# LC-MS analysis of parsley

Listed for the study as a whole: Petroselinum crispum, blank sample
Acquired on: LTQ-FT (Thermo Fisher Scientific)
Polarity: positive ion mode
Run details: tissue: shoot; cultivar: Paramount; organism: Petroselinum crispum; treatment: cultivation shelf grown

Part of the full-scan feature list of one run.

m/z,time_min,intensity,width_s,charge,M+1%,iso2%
1189.4279,56.55,2.1e4,13,1,68,-
612.0598,56.59,4.3e4,17,-,-,-
583.1062,56.59,2.1e4,19,-,-,-
1171.2141,56.59,1.6e4,21,1,80,-
721.2022,56.63,7.7e4,13,1,21,5
654.0943,56.63,5.7e4,17,1,19,12
613.0675,56.67,3.8e4,20,1,20,-
855.2048,56.67,1.7e4,13,1,27,-
527.2450,56.70,1.6e4,13,1,16,-
663.3060,56.74,7.3e4,14,1,23,3
661.2906,56.74,1.7e4,16,1,25,8
833.2187,56.78,1.6e4,16,1,36,11
751.2122,56.85,3.6e4,14,1,21,7
465.1621,56.94,5.7e4,15,1,9,-
425.1093,56.94,4.6e4,24,1,10,-
576.2308,56.94,3.9e4,12,1,14,-
589.1577,56.94,3.3e4,24,1,18,-
447.1515,56.94,1.9e4,15,-,-,-
681.1689,57.10,4.4e4,80,-,-,-
596.2727,57.14,2.3e4,15,1,18,-
803.2223,57.14,2.0e4,18,1,30,9
857.2539,57.27,7.7e4,15,1,36,5
653.1638,57.36,1.6e4,64,-,-,-
835.2686,57.40,6.5e4,13,1,27,5
648.2978,57.44,1.6e4,13,1,26,-
632.2940,57.49,2.2e4,15,1,19,-
515.2142,57.49,1.7e4,15,1,15,-
601.2678,57.57,7.4e4,17,1,28,-
617.1885,57.57,7.3e4,25,1,19,3
863.2641,57.57,6.4e4,15,1,28,6
453.1404,57.57,4.1e4,41,1,13,-
306.1060,57.57,2.4e4,7,-,-,-
247.0969,57.65,6.2e4,19,1,10,-
819.2737,57.65,3.0e4,14,1,26,-
661.2520,57.73,7.8e4,22,1,25,-
962.3107,57.81,8.2e4,14,1,34,9
511.1015,57.81,6.1e4,19,1,16,4
473.1453,57.81,5.6e4,17,1,13,3
495.1274,57.81,2.9e4,17,1,18,-
526.0571,57.81,1.7e4,21,1,29,9
470.1672,57.85,1.8e4,14,1,16,-
335.1133,57.93,4.4e4,11,1,11,-
596.2727,57.96,3.7e4,16,1,20,-
801.2278,57.96,1.5e4,14,1,30,-
492.2432,58.04,1.1e5,14,1,18,2
701.2624,58.04,2.5e4,14,1,35,4
685.2883,58.04,1.8e4,16,1,26,-
679.3004,58.12,4.9e4,24,1,25,-
859.2696,58.16,7.5e4,15,1,30,4
771.2158,58.33,4.0e4,13,1,22,5
491.3383,58.37,2.2e4,15,1,20,-
661.2887,58.45,6.8e4,15,1,27,-
677.2843,58.45,4.2e4,18,1,28,-
676.2920,58.45,3.9e4,15,-,-,-
453.1401,58.49,1.0e5,25,1,15,1
634.2149,58.49,8.4e4,23,1,21,3
494.1673,58.49,5.6e4,23,1,15,-
471.1510,58.49,4.8e4,23,1,13,-
682.2728,58.49,4.0e4,15,1,19,4
617.1886,58.49,4.0e4,23,1,22,2
509.2398,58.49,2.0e4,15,1,19,-
671.1078,58.49,1.8e4,20,1,29,-
655.1451,58.53,1.7e4,28,1,21,-
801.2266,58.62,1.1e5,15,1,30,5
781.2004,58.62,1.0e5,15,1,35,5
396.2236,58.70,8.6e4,18,1,12,-
361.1865,58.70,4.5e4,15,1,10,-
474.1436,58.70,1.5e4,15,1,15,6
417.1534,58.75,1.6e4,18,1,10,-
305.1026,58.79,6.2e4,15,-,-,-
859.2692,58.79,2.1e4,15,1,32,-
618.3141,58.83,1.7e4,15,1,24,-
483.2241,58.83,1.6e4,15,1,21,-
667.2767,58.91,1.8e4,15,1,28,-
683.2508,58.91,1.6e4,15,1,30,-
643.2782,58.96,1.0e5,20,1,30,11
661.2895,58.96,1.8e4,23,-,-,-
305.1026,59.00,7.1e4,38,1,12,-
701.2685,59.00,2.7e4,18,1,19,4
801.2635,59.08,6.0e4,13,1,25,5
436.1249,59.12,7.9e4,28,1,12,-
346.2597,59.12,2.4e4,18,1,12,-
311.2225,59.12,1.5e4,18,1,14,-
983.3221,59.16,6.8e4,13,1,39,8
413.1089,59.16,5.3e4,30,1,12,-
654.0926,59.16,2.3e4,28,1,19,13
799.2477,59.25,1.5e4,15,1,36,-
648.2966,59.29,3.7e4,13,1,21,-
258.1527,59.29,1.8e4,26,1,10,-
643.2777,59.42,4.5e4,16,1,24,-
767.2422,59.42,3.3e4,21,1,27,6
324.2079,59.46,1.7e4,155,-,-,-
983.3224,59.55,4.9e4,16,1,42,-
807.2013,59.55,2.1e4,31,1,24,7
933.3434,59.59,1.6e4,16,1,34,9
953.2397,59.68,2.0e4,24,1,42,12
305.1029,59.77,4.3e4,27,-,-,-
643.2798,59.90,1.8e4,22,1,33,-
690.3543,59.98,5.7e4,17,1,28,5
676.3379,59.98,5.1e4,19,1,24,6
667.2776,59.98,4.6e4,19,1,25,5
1289.5922,59.98,3.0e4,12,1,73,26
698.2078,59.98,1.9e4,17,-,-,-
661.2897,60.02,1.2e5,30,1,33,4
683.2513,60.02,1.0e5,22,1,30,3
699.2149,60.02,8.0e4,17,1,26,4
613.2692,60.02,5.8e4,17,1,26,3
801.2641,60.18,5.4e4,15,1,23,5
395.0983,60.22,3.6e4,142,-,-,-
629.2630,60.26,5.7e4,18,1,22,3
645.2594,60.31,2.8e4,16,1,20,-
305.1026,60.35,3.9e4,23,-,-,-
749.2314,60.35,3.0e4,21,1,29,6
953.2401,60.35,1.5e4,26,-,-,-
422.2392,60.44,8.7e4,18,1,16,-
500.1593,60.44,2.3e4,18,1,16,6
443.1691,60.44,1.8e4,16,1,15,4
387.2023,60.48,1.8e4,16,1,14,-
1037.3529,60.75,4.4e4,14,1,39,10
305.1025,60.75,3.3e4,17,-,-,-
935.3570,60.89,7.8e4,19,1,41,7
305.1026,60.94,3.1e4,17,-,-,-
988.5409,61.03,1.5e4,94,1,14,-
439.3580,61.17,4.4e4,16,1,21,-
793.3878,61.21,5.2e4,13,1,27,5
828.4254,61.21,3.3e4,13,1,24,5
811.3985,61.21,1.8e4,13,1,34,7
542.2613,61.30,1.9e4,13,1,21,-
935.3580,61.53,1.8e4,17,1,39,-
348.2751,61.68,3.1e4,39,1,14,-
295.2273,61.68,1.6e4,42,1,16,-
565.2202,61.87,2.0e4,17,1,19,-
918.9174,61.92,7.2e4,79,1,6,-
919.1178,61.92,6.5e4,79,-,-,-
918.7174,61.92,5.4e4,76,1,21,-
919.3185,61.92,3.6e4,76,1,3,-
1147.8966,61.97,4.5e4,70,-,-,-
1148.8946,62.16,1.1e5,70,1,2,-
244.1913,62.16,3.4e4,14,1,9,-
890.5055,62.16,2.2e4,70,-,-,-
919.5197,62.16,1.9e4,78,-,-,-
1111.6285,62.26,1.3e5,64,-,-,-
889.9035,62.26,1.0e5,73,1,6,-
889.5042,62.26,2.3e4,64,-,-,-
890.1039,62.30,8.4e4,64,-,-,-
889.7036,62.30,8.0e4,64,1,12,-
890.3047,62.30,5.1e4,61,-,-,-
324.2078,62.45,1.8e4,189,-,-,-
763.2474,62.79,1.6e4,24,1,37,11
1034.5159,62.89,1.8e4,23,1,31,16
994.7915,63.13,1.0e5,56,2,160,-
994.5422,63.13,2.8e4,53,-,-,-
565.2205,63.18,2.0e4,18,1,22,-
1326.0569,63.23,8.6e4,27,3,138,-
1325.7292,63.23,2.0e4,36,-,-,-
677.2846,63.28,1.8e4,15,1,21,-
324.2078,63.49,1.7e4,27,-,-,-
324.2078,63.68,1.7e4,27,-,-,-
926.4731,63.78,1.6e4,12,1,39,-
1004.5048,63.78,1.6e4,15,1,36,-
365.1967,63.83,3.8e4,21,1,13,-
305.1026,64.24,2.0e4,17,-,-,-
324.2076,64.42,1.7e4,230,-,-,-
305.1026,64.47,1.7e4,15,-,-,-
305.1026,64.72,1.8e4,111,-,-,-
666.3714,64.91,1.2e5,16,1,31,3
649.3449,64.91,1.1e5,16,1,29,3
631.3345,64.91,7.1e4,16,1,24,3
469.2807,64.91,5.8e4,16,1,17,-
325.2380,64.91,3.6e4,16,1,12,-
687.3013,64.91,2.8e4,14,1,17,-
811.2473,65.00,8.9e4,16,1,34,6
536.2687,65.09,1.1e5,27,1,25,2
659.2731,65.13,1.0e5,22,1,35,3
1002.4887,65.13,3.8e4,27,1,36,9
343.2960,65.36,7.0e4,20,1,14,-
927.4554,65.60,2.3e4,14,1,33,9
974.4920,65.88,1.5e4,22,1,37,11
667.2403,65.93,3.0e4,14,1,27,5
1016.5031,65.98,3.1e4,26,1,39,9
187.0392,66.12,2.1e4,9,-,-,-
541.1344,66.69,1.6e4,37,-,-,-
1006.0347,66.74,3.7e4,14,1,10,-
1005.7852,66.74,2.6e4,17,2,133,-
1018.0861,66.93,7.7e4,90,-,-,-
1017.0855,66.98,6.3e4,77,-,-,-
1356.7848,67.12,4.8e4,35,-,-,-
634.3171,67.17,4.6e4,15,1,20,3
1357.1179,67.46,2.2e4,53,-,-,-
218.0531,67.50,3.3e4,13,1,6,-
1355.7820,67.50,1.5e4,99,3,330,-
978.9080,67.59,3.9e4,56,1,19,-
979.1083,67.59,3.8e4,56,-,-,-
978.7074,67.59,2.8e4,53,1,48,-
968.7264,67.59,1.5e4,56,-,-,-
968.3253,67.63,4.3e4,62,1,10,-
372.5439,67.63,1.6e4,19,2,39,-
979.5094,67.63,1.6e4,65,-,-,-
968.5257,67.72,3.1e4,50,-,-,-
968.1251,67.86,3.9e4,65,-,-,-
